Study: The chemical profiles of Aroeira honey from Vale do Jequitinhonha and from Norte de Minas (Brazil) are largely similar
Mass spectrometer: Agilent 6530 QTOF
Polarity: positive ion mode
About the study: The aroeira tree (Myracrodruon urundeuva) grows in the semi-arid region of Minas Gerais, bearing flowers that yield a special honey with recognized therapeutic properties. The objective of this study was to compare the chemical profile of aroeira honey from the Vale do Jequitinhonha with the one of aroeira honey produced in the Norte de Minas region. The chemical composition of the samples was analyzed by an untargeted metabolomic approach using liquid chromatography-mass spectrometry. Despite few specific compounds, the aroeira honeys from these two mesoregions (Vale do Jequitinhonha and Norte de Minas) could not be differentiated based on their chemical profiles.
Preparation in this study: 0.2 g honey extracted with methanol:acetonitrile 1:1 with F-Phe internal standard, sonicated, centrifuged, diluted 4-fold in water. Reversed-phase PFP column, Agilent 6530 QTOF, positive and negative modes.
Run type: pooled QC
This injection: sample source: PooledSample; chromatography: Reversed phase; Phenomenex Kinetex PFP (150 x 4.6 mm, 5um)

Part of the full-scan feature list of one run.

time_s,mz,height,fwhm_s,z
600,176.071,1.2e3,4,-
600,309.124,4.0e3,5,1
600,391.157,1.8e3,6,-
600,353.154,1.7e3,10,-
600,158.096,1.3e3,5,-
601,110.071,1.5e3,6,-
601,161.058,1.4e3,5,-
601,399.155,1.3e3,5,-
601,265.021,1.2e3,5,-
601,238.109,1.1e3,5,-
601,194.115,2.0e3,5,-
601,330.134,1.9e3,5,-
601,132.102,1.6e3,25,-
601,226.142,1.6e3,6,-
601,223.060,1.1e3,7,-
602,241.943,2.8e3,128,-
602,373.038,1.6e3,4,-
602,367.070,1.5e3,9,-
602,289.160,1.2e3,10,-
602,112.998,1.1e3,6,-
602,393.108,1.4e3,4,-
602,371.123,1.1e3,3,-
603,109.075,1.8e3,17,-
603,304.115,1.1e3,6,-
603,169.078,1.7e3,4,-
603,329.170,1.5e3,6,-
604,347.120,2.6e3,11,-
604,308.113,1.8e3,11,-
604,127.039,1.7e3,10,-
604,149.059,1.6e3,6,-
604,151.075,1.4e3,6,-
604,179.070,4.0e3,4,1
604,155.034,2.6e3,4,-
604,296.149,1.1e3,5,-
605,209.116,4.0e3,5,-
605,351.169,2.3e3,4,-
605,398.142,2.1e3,5,-
605,150.127,1.7e3,12,-
605,151.111,1.5e3,6,-
605,147.043,1.4e3,4,-
605,315.153,1.3e3,5,-
605,123.116,1.3e3,10,-
605,211.093,1.3e3,6,-
605,367.130,3.3e3,6,1
605,363.199,2.9e3,4,1
605,323.056,1.2e3,5,-
605,321.120,1.1e3,7,-
606,362.197,3.5e3,4,-
606,146.060,3.4e3,10,-
606,150.092,3.2e3,5,-
606,132.044,3.0e3,7,-
606,423.088,2.7e3,4,-
606,255.111,2.5e3,5,-
606,133.065,1.8e3,6,-
606,262.108,1.5e3,16,-
606,184.007,1.1e3,5,-
606,383.099,4.1e3,4,1
606,206.081,3.1e3,4,-
606,148.076,3.0e3,5,-
606,231.078,2.2e3,4,-
606,343.130,1.7e3,4,-
607,425.161,4.7e3,5,1
607,367.077,3.6e3,7,1
607,300.125,2.6e3,6,-
607,136.075,2.4e3,5,-
607,225.148,1.8e3,5,-
607,122.067,1.5e3,9,-
607,176.072,1.5e3,5,-
607,377.086,1.3e3,4,-
607,533.215,1.2e3,8,-
607,223.065,1.1e3,16,-
607,312.121,1.1e3,5,-
607,311.113,3.8e3,7,-
607,300.122,3.5e3,6,-
607,314.129,2.6e3,4,-
607,349.099,2.3e3,2,-
607,418.242,1.8e3,5,-
608,139.112,3.0e3,5,-
608,476.306,2.4e3,4,-
608,333.184,2.4e3,6,-
608,259.151,1.3e3,14,-
608,215.126,1.2e3,16,-
608,232.029,1.1e3,4,-
608,105.034,1.1e3,18,-
608,333.188,3.2e3,4,-
608,121.083,2.3e3,3,-
608,254.118,2.1e3,6,-
608,335.104,1.7e3,5,-
608,213.079,1.4e3,4,-
608,357.150,1.3e3,6,-
609,103.054,1.5e3,6,-
609,114.066,1.5e3,16,-
609,459.280,1.4e3,5,-
609,455.182,4.0e3,4,1
609,343.136,1.9e3,5,-
609,167.066,1.1e3,6,-
609,383.155,1.1e3,15,-
610,233.137,1.2e3,6,-
610,180.102,4.5e3,4,-
610,227.109,3.0e3,8,-
610,349.181,1.6e3,6,-
610,317.152,1.6e3,8,-
610,159.010,1.4e3,6,-
610,162.111,1.1e3,22,-
611,350.129,2.1e3,3,-
611,134.058,2.0e3,6,-
611,137.060,1.6e3,6,-
611,112.076,1.5e3,4,-
611,131.082,1.1e3,8,-
611,162.091,3.5e3,5,-
611,347.124,2.1e3,7,-
611,200.107,1.9e3,4,-
611,205.018,1.8e3,5,-
611,211.087,1.3e3,6,-
611,152.903,1.2e3,27,-
611,245.079,1.1e3,15,-
612,233.079,4.2e3,5,1
612,147.080,3.5e3,11,-
612,240.942,3.0e3,190,-
612,445.796,3.0e3,162,-
612,255.060,1.8e3,3,-
612,306.206,1.7e3,4,-
612,274.108,1.4e3,5,-
612,367.129,1.3e3,3,-
612,495.241,1.2e3,4,-
613,129.069,2.0e3,9,-
613,186.148,1.7e3,3,-
613,213.073,1.6e3,4,-
613,241.101,1.5e3,4,-
613,549.214,1.2e3,20,-
613,420.156,4.4e3,4,1
613,249.146,1.6e3,3,-
613,188.071,1.3e3,6,-
613,394.167,1.1e3,2,-
614,341.137,2.0e3,6,-
614,241.096,1.6e3,4,-
614,181.087,1.3e3,4,-
614,125.096,1.3e3,4,-
615,333.185,1.9e3,5,-
615,309.125,1.5e3,8,-
615,197.070,1.4e3,17,-
615,308.110,1.7e3,3,-
615,323.141,1.6e3,4,-
615,297.098,1.4e3,7,-
615,337.156,1.1e3,6,-
616,135.044,4.3e3,9,-
616,159.068,3.0e3,5,-
616,261.127,2.4e3,22,-
616,251.119,1.8e3,4,-
616,265.023,1.5e3,16,-
616,201.123,1.2e3,11,-
616,306.115,1.2e3,4,-
616,273.101,1.8e3,5,-
616,385.145,1.6e3,3,-
616,153.129,1.3e3,4,-
617,161.132,3.0e3,4,-
617,135.116,2.5e3,5,-
617,317.120,2.2e3,10,1
617,136.112,1.7e3,19,-
617,161.062,1.5e3,6,-
617,151.075,1.3e3,3,-
617,170.996,1.1e3,14,-
617,119.085,4.0e3,4,-
617,309.103,3.7e3,4,-
617,147.117,2.4e3,7,-
617,293.125,1.8e3,3,-
617,475.206,1.3e3,6,-
617,160.073,1.3e3,3,-
617,165.090,1.1e3,13,-
618,165.127,3.6e3,5,-
618,147.116,2.4e3,6,-
618,105.070,2.2e3,14,-
618,329.172,2.2e3,28,-
618,439.184,2.0e3,4,-
618,416.250,1.7e3,5,-
618,305.156,1.4e3,25,-
618,225.111,1.3e3,5,-
618,105.035,1.1e3,14,-
618,382.149,1.8e3,46,-
618,149.059,1.6e3,8,-
618,133.063,1.3e3,3,-
618,167.105,1.2e3,4,-
619,288.124,4.2e3,4,-
619,365.102,2.9e3,21,-
619,121.100,2.8e3,6,-
619,150.127,1.8e3,11,-
619,289.125,1.7e3,12,-
619,258.113,1.5e3,4,-
619,943.994,1.4e3,7,-
620,367.128,3.8e3,4,-
620,923.014,3.6e3,14,-
620,410.186,3.0e3,7,1
620,425.161,1.8e3,6,-
620,223.096,1.2e3,9,-
620,179.068,1.2e3,9,-
620,233.136,1.1e3,11,-
620,270.112,2.2e3,5,-
621,137.060,1.8e3,11,-
621,109.028,1.2e3,14,-
621,435.188,1.2e3,4,-
621,223.065,1.1e3,8,-
621,359.227,1.1e3,3,-
622,111.044,1.7e3,6,-
622,109.076,1.5e3,7,-
622,303.147,1.4e3,11,-
622,283.107,3.4e3,4,-
622,361.140,1.9e3,5,-
622,315.148,1.6e3,3,-
622,305.159,1.4e3,10,-
622,353.305,1.2e3,6,-
622,134.893,1.1e3,6,-
623,137.095,2.1e3,10,-
623,266.118,1.9e3,5,-
623,353.121,1.6e3,5,-
623,137.964,1.3e3,29,-
623,139.075,1.2e3,10,-
624,147.116,1.9e3,7,-
624,353.117,1.5e3,4,-
624,185.070,1.3e3,5,-
624,153.139,1.2e3,9,-
624,144.081,1.1e3,7,-
624,123.081,3.5e3,5,-
624,163.116,1.2e3,8,-
625,207.098,2.2e3,5,-
625,317.118,1.7e3,18,-
625,161.133,1.6e3,5,-
625,265.022,1.4e3,4,-
625,249.110,1.3e3,3,-
625,503.306,1.3e3,3,-
625,353.302,1.1e3,17,-
626,351.169,3.8e3,5,1
626,520.332,2.0e3,4,1
626,131.086,1.5e3,12,-
626,367.121,1.6e3,5,-
626,313.176,1.2e3,14,-
626,311.140,1.1e3,9,-
627,287.110,2.4e3,6,-
627,263.127,2.1e3,5,-
627,315.155,1.9e3,6,1
627,371.156,1.9e3,10,-
627,229.016,1.8e3,6,-
627,197.067,1.7e3,6,-
627,363.113,1.1e3,10,-
628,200.059,2.4e3,10,-
628,208.141,1.7e3,6,-
628,309.100,1.6e3,8,-
628,227.118,1.5e3,3,-
628,167.065,1.2e3,4,-
628,373.150,1.8e3,4,-
628,343.173,1.7e3,10,-
628,219.059,1.4e3,5,-
628,312.167,1.4e3,4,-
628,291.114,1.4e3,4,-
628,225.146,1.3e3,8,-
628,235.027,1.3e3,5,-
628,184.090,1.2e3,5,-
628,122.129,1.2e3,2,-
629,189.128,3.4e3,8,1
629,195.033,2.8e3,6,-
629,211.005,1.7e3,7,-
629,124.991,1.6e3,10,-
629,153.137,1.2e3,6,-
629,335.104,2.5e3,13,-
629,393.107,1.6e3,6,-
629,328.144,1.1e3,10,-
629,128.955,1.1e3,4,-
630,138.090,1.6e3,8,-
630,179.142,2.8e3,34,-
630,167.062,1.2e3,5,-
631,349.184,1.4e3,10,-
631,374.196,1.4e3,4,-
631,197.118,1.3e3,4,-
631,201.123,1.2e3,11,-
632,209.153,1.8e3,6,-
632,249.146,1.5e3,5,-
632,251.060,1.5e3,3,-
632,197.050,2.9e3,6,-
632,199.064,2.2e3,7,-
632,355.131,2.2e3,5,1
632,311.136,1.5e3,13,-
632,317.122,1.5e3,6,-
632,303.178,1.5e3,17,-
632,167.038,1.1e3,5,-
633,311.103,2.9e3,5,1
633,267.115,2.8e3,12,-
633,348.086,1.2e3,10,-
633,195.031,1.4e3,5,-
633,122.131,1.4e3,6,-
633,369.148,1.3e3,7,-
633,377.211,1.3e3,5,-
634,477.203,4.0e3,6,1
634,487.214,1.8e3,4,-
634,388.131,1.7e3,34,-
634,178.088,1.6e3,4,-
634,241.139,1.5e3,5,-
634,376.130,1.1e3,5,-
634,194.080,1.7e3,5,-
634,120.953,1.4e3,39,-
634,268.115,1.3e3,8,-
635,155.070,2.1e3,4,-
635,281.095,1.7e3,5,-
635,128.951,1.6e3,29,-
635,158.154,1.5e3,22,-
635,287.113,1.2e3,3,-
635,166.957,1.1e3,4,-
635,287.142,1.1e3,6,-
635,217.106,4.1e3,5,-
635,281.091,1.7e3,5,-
635,427.151,1.6e3,6,-
635,150.127,1.6e3,13,-
635,273.186,1.2e3,9,-
635,307.111,1.2e3,4,-
636,111.044,1.9e3,6,-
636,401.160,1.5e3,8,-
636,111.089,1.3e3,10,-
636,371.163,1.9e3,6,-
637,361.149,1.8e3,7,-
637,116.930,1.4e3,6,-
637,289.125,1.2e3,5,-
637,339.134,4.1e3,5,1
637,251.125,3.3e3,5,-
637,254.081,2.9e3,4,-
637,109.028,2.7e3,4,-
637,189.051,1.7e3,7,-
637,265.024,1.4e3,9,-
637,365.112,1.4e3,7,-
637,293.130,1.2e3,4,-
638,355.102,2.6e3,2,-
638,414.269,2.0e3,52,-
638,495.185,1.9e3,4,1
638,302.995,1.9e3,4,-
638,460.274,1.8e3,4,-
638,210.124,1.7e3,11,-
638,371.078,1.6e3,2,-
638,340.164,1.6e3,3,-
638,407.058,1.5e3,3,-
638,256.968,1.4e3,3,-
638,240.994,1.3e3,3,-
638,446.796,1.1e3,17,-
638,417.087,1.1e3,4,-
638,235.045,2.4e3,3,-
638,167.068,1.9e3,6,-
638,133.100,1.5e3,12,-
638,177.022,1.3e3,4,-
638,186.042,1.3e3,3,-
638,191.105,1.1e3,5,-
639,347.120,3.4e3,30,-
639,517.225,2.4e3,5,1
639,475.322,1.5e3,3,-
639,193.120,1.2e3,7,-
639,151.111,1.4e3,10,-
639,373.182,1.2e3,3,-
639,391.192,1.1e3,5,-
639,287.108,1.1e3,9,-
640,345.153,3.1e3,9,1
640,356.176,2.6e3,11,-
640,261.126,2.5e3,17,-
640,327.143,2.1e3,5,-
640,386.151,1.7e3,5,-
640,401.112,1.4e3,6,-
640,201.122,1.4e3,24,-
640,292.143,1.3e3,3,-
640,273.095,1.3e3,7,-
640,191.102,1.1e3,7,-
641,169.121,2.2e3,4,-
641,159.084,1.3e3,8,-
641,162.111,1.2e3,11,-
641,186.147,1.2e3,6,-
641,455.181,3.4e3,6,1
641,379.101,1.3e3,3,-
642,383.123,2.3e3,4,-
642,150.112,1.8e3,15,-
642,105.034,1.4e3,13,-
642,265.056,2.9e3,5,-
642,135.079,2.2e3,7,-
642,263.091,2.2e3,4,-
642,255.084,1.6e3,5,-
642,132.101,1.6e3,57,-
642,163.039,1.2e3,10,-
642,126.966,1.2e3,32,-
643,281.034,4.2e3,4,-
643,369.148,3.6e3,5,1
643,382.149,1.8e3,17,-
643,547.200,1.7e3,22,1
643,318.161,1.6e3,6,-
643,453.083,1.5e3,2,-
643,174.091,1.4e3,5,-
643,103.054,1.3e3,8,-
643,564.362,1.3e3,3,-
643,350.103,1.2e3,8,-
643,393.185,1.2e3,4,-
643,251.003,1.2e3,2,-
643,136.052,1.1e3,4,-
643,383.160,1.1e3,4,-
643,127.039,1.1e3,4,-
643,219.061,3.0e3,5,-
643,333.005,3.0e3,4,-
643,179.070,2.9e3,5,-
643,161.061,2.6e3,7,-
643,134.071,2.4e3,4,-
